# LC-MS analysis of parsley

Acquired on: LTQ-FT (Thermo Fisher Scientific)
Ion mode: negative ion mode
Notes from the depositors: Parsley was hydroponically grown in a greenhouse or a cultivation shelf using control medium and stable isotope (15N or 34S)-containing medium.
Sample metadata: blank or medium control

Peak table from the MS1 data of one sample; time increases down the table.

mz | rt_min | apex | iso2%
581.5801 | 62.56 | 1.9e3 | -
650.0022 | 62.56 | 1.7e3 | -
526.1907 | 62.56 | 1.7e3 | -
613.8886 | 62.56 | 1.3e3 | -
480.4374 | 62.56 | 1.2e3 | -
736.6617 | 62.56 | 1.2e3 | -
690.6407 | 62.68 | 1.1e3 | -
581.5976 | 62.99 | 1.9e3 | -
526.2048 | 62.99 | 1.7e3 | -
480.4500 | 62.99 | 1.4e3 | -
552.5173 | 62.99 | 1.0e3 | -
581.5735 | 63.23 | 1.4e3 | -
526.1854 | 63.23 | 1.4e3 | -
649.9902 | 63.23 | 1.1e3 | -
613.8866 | 63.23 | 1.0e3 | -
480.4312 | 63.23 | 1.0e3 | -
736.6587 | 63.23 | 9.6e2 | -
380.9769 | 63.30 | 1.6e3 | -
271.1191 | 63.42 | 1.2e3 | -
613.9143 | 63.48 | 1.1e3 | -
552.5213 | 63.48 | 9.4e2 | -
526.2107 | 63.61 | 1.5e3 | -
581.6036 | 63.67 | 1.7e3 | -
526.2209 | 63.73 | 1.5e3 | -
581.6135 | 63.73 | 1.3e3 | -
526.2309 | 63.73 | 1.0e3 | -
581.6231 | 63.73 | 9.9e2 | -
736.7079 | 63.73 | 8.8e2 | -
650.0504 | 63.73 | 8.2e2 | -
650.0225 | 63.79 | 1.5e3 | -
736.6906 | 63.79 | 1.2e3 | -
289.1844 | 63.85 | 9.1e2 | -
341.1609 | 63.85 | 8.9e2 | -
581.5971 | 63.92 | 1.7e3 | -
526.1896 | 63.98 | 1.5e3 | -
480.4368 | 63.98 | 1.3e3 | -
1381.2042 | 63.98 | 1.0e3 | -
552.5010 | 63.98 | 9.6e2 | -
280.9834 | 63.98 | 9.6e2 | -
581.5798 | 64.04 | 1.8e3 | -
690.6217 | 64.10 | 1.0e3 | -
526.2097 | 64.17 | 1.7e3 | -
650.0339 | 64.23 | 1.5e3 | -
480.4645 | 64.23 | 1.0e3 | -
736.6672 | 64.35 | 1.1e3 | -
526.1825 | 64.41 | 1.3e3 | -
480.4292 | 64.41 | 1.0e3 | -
581.5933 | 64.54 | 1.8e3 | -
526.2047 | 64.54 | 1.6e3 | -
275.1688 | 64.60 | 1.3e3 | -
526.1906 | 64.66 | 1.7e3 | -
649.9984 | 64.66 | 1.6e3 | -
613.8880 | 64.66 | 1.4e3 | -
442.0024 | 64.66 | 8.8e2 | -
581.5641 | 64.78 | 9.0e2 | -
650.0141 | 64.85 | 1.7e3 | -
581.5983 | 64.91 | 1.9e3 | -
613.9082 | 64.91 | 1.2e3 | -
442.0156 | 64.91 | 8.1e2 | -
581.5865 | 65.03 | 1.6e3 | -
526.1993 | 65.03 | 1.4e3 | -
650.0022 | 65.03 | 1.3e3 | -
526.2141 | 65.16 | 1.7e3 | -
613.9164 | 65.22 | 1.2e3 | -
552.5235 | 65.22 | 9.5e2 | -
297.1534 | 65.22 | 9.1e2 | -
1105.0391 | 65.35 | 8.2e2 | -
649.9849 | 65.47 | 1.4e3 | -
526.1932 | 65.53 | 1.6e3 | -
649.9989 | 65.59 | 1.3e3 | -
526.2067 | 65.65 | 1.7e3 | -
537.2556 | 65.65 | 8.1e2 | -
526.2197 | 65.71 | 1.1e3 | -
650.0368 | 65.71 | 9.1e2 | -
526.1995 | 65.83 | 1.7e3 | -
480.4447 | 65.83 | 1.3e3 | -
690.6344 | 65.83 | 1.0e3 | -
552.5039 | 65.83 | 9.8e2 | -
736.6778 | 65.89 | 1.1e3 | -
650.0211 | 65.95 | 1.7e3 | -
480.4509 | 65.95 | 1.3e3 | -
581.6020 | 66.01 | 1.9e3 | -
526.2141 | 66.01 | 1.7e3 | -
613.9171 | 66.01 | 1.3e3 | -
480.4544 | 66.01 | 1.3e3 | -
850.0256 | 66.01 | 8.7e2 | -
736.6657 | 66.13 | 1.1e3 | -
690.6250 | 66.13 | 1.1e3 | -
581.6092 | 66.20 | 1.9e3 | -
650.0295 | 66.20 | 1.6e3 | -
480.4600 | 66.20 | 1.2e3 | -
736.7035 | 66.20 | 1.1e3 | -
690.6587 | 66.20 | 1.1e3 | -
552.5275 | 66.20 | 1.0e3 | -
442.0238 | 66.20 | 8.6e2 | -
526.2181 | 66.38 | 1.7e3 | -
581.6276 | 66.38 | 8.7e2 | -
1365.9760 | 66.44 | 8.2e2 | -
581.5716 | 66.56 | 2.1e3 | -
480.4316 | 66.56 | 1.5e3 | -
690.6331 | 66.62 | 1.2e3 | -
613.8986 | 66.62 | 1.2e3 | -
552.5098 | 66.62 | 9.1e2 | -
581.5542 | 66.69 | 1.5e3 | -
526.1670 | 66.69 | 1.4e3 | -
480.4144 | 66.69 | 1.0e3 | -
736.6300 | 66.69 | 9.1e2 | -
690.5935 | 66.69 | 8.0e2 | -
581.5643 | 66.87 | 2.1e3 | -
526.1784 | 66.87 | 1.8e3 | -
690.6089 | 66.87 | 1.1e3 | -
1381.1769 | 66.87 | 1.1e3 | -
552.4865 | 66.87 | 1.0e3 | -
581.5752 | 66.93 | 2.1e3 | -
526.1911 | 66.93 | 1.9e3 | -
649.9974 | 66.93 | 1.9e3 | -
480.4360 | 66.93 | 1.4e3 | -
613.8868 | 66.93 | 1.4e3 | -
736.6626 | 66.93 | 1.3e3 | -
525.2558 | 66.93 | 1.1e3 | -
599.2926 | 66.93 | 8.3e2 | -
649.9776 | 66.99 | 1.3e3 | -
480.4205 | 66.99 | 1.1e3 | -
613.8678 | 66.99 | 1.0e3 | -
441.9888 | 66.99 | 8.2e2 | -
581.5685 | 67.17 | 2.1e3 | -
649.9863 | 67.17 | 1.7e3 | -
480.4295 | 67.17 | 1.4e3 | -
613.8771 | 67.17 | 1.3e3 | -
736.6502 | 67.17 | 1.3e3 | -
552.4918 | 67.17 | 1.1e3 | -
583.2976 | 67.17 | 9.7e2 | -
849.9761 | 67.17 | 9.5e2 | -
1104.9549 | 67.17 | 8.8e2 | -
526.1836 | 67.23 | 1.9e3 | -
441.9977 | 67.23 | 9.6e2 | -
356.4511 | 67.23 | 8.6e2 | -
409.2581 | 67.23 | 8.1e2 | -
581.5537 | 67.30 | 1.5e3 | -
649.9682 | 67.30 | 1.4e3 | -
299.1868 | 67.30 | 1.2e3 | -
613.8592 | 67.30 | 1.0e3 | -
480.4229 | 67.42 | 8.1e2 | -
480.4400 | 67.54 | 1.5e3 | -
550.1414 | 67.54 | 1.1e3 | -
1104.9856 | 67.54 | 9.5e2 | -
297.1533 | 67.60 | 1.4e3 | -
505.2659 | 67.66 | 9.1e2 | -
650.0222 | 67.84 | 1.5e3 | -
526.2160 | 67.84 | 1.4e3 | -
480.4581 | 67.84 | 1.1e3 | -
613.9165 | 67.84 | 1.1e3 | -
736.6887 | 67.84 | 1.0e3 | -
595.2972 | 67.96 | 8.7e2 | -
579.3027 | 68.02 | 8.0e2 | -
526.1978 | 68.19 | 2.0e3 | -
1381.2046 | 68.19 | 1.3e3 | -
552.5029 | 68.19 | 1.1e3 | -
849.9978 | 68.19 | 9.7e2 | -
581.5828 | 68.25 | 2.2e3 | -
613.8918 | 68.25 | 1.5e3 | -
1381.2268 | 68.25 | 1.2e3 | -
409.2632 | 68.25 | 8.0e2 | -
650.0003 | 68.31 | 1.9e3 | -
526.1903 | 68.31 | 1.6e3 | -
736.6631 | 68.31 | 1.4e3 | -
690.6189 | 68.31 | 1.0e3 | -
442.0038 | 68.31 | 9.2e2 | -
690.6483 | 68.48 | 9.4e2 | -
526.2186 | 68.55 | 1.9e3 | -
442.0247 | 68.55 | 8.2e2 | -
526.2014 | 68.60 | 2.3e3 | -
409.2674 | 68.60 | 8.7e2 | -
567.3026 | 68.60 | 8.6e2 | -
334.8576 | 68.66 | 7.9e2 | -
650.0337 | 68.72 | 1.8e3 | -
520.2164 | 68.78 | 1.2e3 | -
650.0113 | 68.84 | 2.2e3 | -
581.5907 | 68.84 | 2.2e3 | -
613.9009 | 68.84 | 1.6e3 | -
480.4498 | 68.90 | 1.6e3 | -
326.1879 | 68.90 | 1.5e3 | -
690.6369 | 68.90 | 1.4e3 | -
552.5141 | 68.90 | 1.2e3 | -
442.0110 | 68.90 | 1.1e3 | -
1104.9988 | 68.90 | 1.1e3 | -
356.4649 | 68.90 | 8.6e2 | -
409.2735 | 68.90 | 8.3e2 | -
381.0451 | 68.90 | 8.2e2 | -
581.5736 | 69.07 | 2.1e3 | -
649.9885 | 69.07 | 1.8e3 | -
480.4304 | 69.07 | 1.5e3 | -
613.8820 | 69.07 | 1.4e3 | -
552.4934 | 69.07 | 1.2e3 | -
442.0044 | 69.13 | 1.0e3 | -
356.4582 | 69.13 | 9.3e2 | -
442.0084 | 69.25 | 9.7e2 | -
849.9990 | 69.25 | 8.5e2 | -
326.1880 | 69.31 | 2.1e3 | -
581.6112 | 69.49 | 1.1e3 | -
